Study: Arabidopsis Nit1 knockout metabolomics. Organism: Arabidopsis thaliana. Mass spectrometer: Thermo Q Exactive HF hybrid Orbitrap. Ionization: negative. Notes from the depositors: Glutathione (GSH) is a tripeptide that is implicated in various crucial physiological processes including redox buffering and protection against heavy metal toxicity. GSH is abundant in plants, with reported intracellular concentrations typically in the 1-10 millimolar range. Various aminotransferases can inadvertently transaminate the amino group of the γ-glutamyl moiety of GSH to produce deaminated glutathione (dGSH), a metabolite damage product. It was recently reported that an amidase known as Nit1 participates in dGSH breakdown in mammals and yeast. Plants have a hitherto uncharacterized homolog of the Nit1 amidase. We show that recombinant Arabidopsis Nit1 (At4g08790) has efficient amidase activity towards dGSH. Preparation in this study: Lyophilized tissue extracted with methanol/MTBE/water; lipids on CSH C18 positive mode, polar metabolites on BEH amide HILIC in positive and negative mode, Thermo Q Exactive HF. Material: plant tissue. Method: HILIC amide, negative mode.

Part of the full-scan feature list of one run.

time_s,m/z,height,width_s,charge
382,427.198,2.6e5,2,1
382,242.015,2.3e5,28,-
382,236.005,3.0e6,29,-
382,99.008,1.6e6,7,-
382,129.018,1.3e6,6,-
382,568.118,1.0e6,6,-
382,133.050,7.6e5,5,-
382,424.050,5.5e5,27,-
382,132.867,4.8e5,8,-
382,112.984,4.2e5,3,-
382,116.927,3.7e5,6,-
382,63.503,2.3e5,30,-
382,104.034,2.0e5,25,-
383,101.023,4.8e5,10,-
384,617.263,4.0e5,4,-
384,229.041,2.8e5,7,-
384,291.033,4.4e5,7,-
385,161.045,4.9e5,5,-
385,335.135,2.0e5,3,-
386,185.031,6.6e5,8,1
386,569.121,2.3e5,6,1
386,142.025,2.1e5,7,-
386,133.050,8.9e5,7,-
386,89.023,3.2e5,3,-
386,500.157,3.1e5,3,1
386,277.129,2.2e5,2,-
387,330.047,3.2e6,5,1
387,323.135,1.5e6,2,1
387,144.029,1.3e6,2,1
387,336.058,8.0e5,3,1
387,384.115,7.5e5,2,1
387,101.023,5.2e5,4,-
387,112.987,5.1e5,10,-
387,116.927,3.3e5,5,-
387,223.097,3.0e5,3,1
387,351.120,2.5e5,2,-
387,414.116,2.1e5,2,-
389,99.008,1.2e6,4,-
389,101.023,4.5e5,2,-
389,89.023,2.8e5,3,-
389,129.018,1.0e6,4,-
389,161.045,9.2e5,16,1
389,241.899,4.3e5,6,-
389,162.939,3.0e5,12,-
389,119.946,2.4e5,11,-
390,264.088,2.6e5,3,1
391,369.083,5.2e5,3,1
391,146.965,1.7e6,11,-
391,404.069,2.4e5,2,-
392,182.031,3.4e5,8,-
392,247.072,8.4e5,2,1
392,310.068,3.2e5,2,-
393,285.062,2.6e6,2,1
393,216.877,3.4e5,12,-
393,214.880,1.2e6,12,-
393,96.959,3.1e5,2,-
393,187.860,2.7e6,2,1
393,141.867,3.2e5,2,-
393,222.830,2.3e5,2,-
393,191.854,2.3e5,2,-
393,351.862,2.0e5,4,-
393,224.827,2.0e5,2,-
394,219.845,2.1e5,4,-
394,96.959,1.9e6,2,-
394,250.094,1.0e6,3,-
394,572.061,8.6e5,2,1
394,123.026,5.0e5,4,-
394,172.842,4.5e5,2,-
394,320.959,4.0e5,2,-
394,174.839,3.7e5,2,-
394,123.029,2.6e5,4,-
394,496.098,2.6e5,4,-
394,241.002,2.4e5,2,-
394,256.822,2.1e5,3,-
394,253.827,2.1e5,3,-
394,258.819,2.0e5,3,-
395,207.836,9.2e5,2,-
395,205.839,8.8e5,2,-
395,85.028,6.0e5,2,-
395,72.992,3.9e5,2,-
395,179.840,3.3e5,2,-
395,181.837,3.2e5,2,-
395,215.868,3.1e5,2,-
395,125.872,2.7e5,2,-
395,209.834,2.5e5,2,-
395,119.906,2.4e5,2,-
395,163.897,2.0e5,2,-
395,100.003,8.9e5,2,-
395,115.002,3.0e5,2,-
396,550.063,4.0e5,2,1
396,361.187,2.8e5,2,-
396,250.036,2.7e5,3,-
396,279.051,2.3e5,2,-
396,112.987,2.1e6,4,-
396,175.024,2.0e6,3,1
396,233.030,1.9e6,5,-
396,85.028,1.7e6,2,-
396,71.013,1.7e6,4,-
396,228.037,1.4e6,2,1
396,96.968,1.4e6,4,-
